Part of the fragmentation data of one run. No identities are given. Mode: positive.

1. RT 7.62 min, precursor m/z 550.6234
550.6230 100
376.3860 18
394.3958 10
377.3878 8
165.0636 8
98.9482 8
298.3322 7
548.4003 5
322.1769 5
97.0646 5

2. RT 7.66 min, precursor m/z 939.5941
939.5911 100
808.5830 11
725.5574 11
638.3088 10
581.2344 10
528.2910 9
471.2310 9
582.2365 8
639.2955 8
786.6152 8

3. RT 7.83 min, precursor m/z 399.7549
184.0511 100
255.9870 37
273.9915 27
272.9971 23
124.9677 23
370.2391 20
252.0814 18
104.0731 18
224.0382 18
264.2504 17

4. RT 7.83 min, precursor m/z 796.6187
184.0491 100
794.6003 53
796.6172 40
725.5487 37
794.4653 24
726.5665 21
366.1273 18
793.4764 18
226.1112 18
185.0543 17

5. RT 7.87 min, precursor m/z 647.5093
184.0497 100
337.0925 14
322.9134 11
384.7390 10
185.0532 10
434.9750 10
349.3439 9
86.0589 9
247.1061 8
261.1382 8

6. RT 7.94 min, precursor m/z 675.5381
184.0506 100
124.9694 15
337.0885 13
102.0201 11
173.1005 11
242.1280 10
65.9466 10
168.0385 10
148.9202 9
529.2771 9

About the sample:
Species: Homo sapiens
Acquired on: maXis
Study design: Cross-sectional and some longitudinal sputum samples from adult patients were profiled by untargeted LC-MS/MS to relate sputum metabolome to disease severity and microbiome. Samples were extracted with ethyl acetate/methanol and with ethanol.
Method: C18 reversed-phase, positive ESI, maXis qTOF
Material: sputum
Title: Cross Sectional CF Sputum Samples
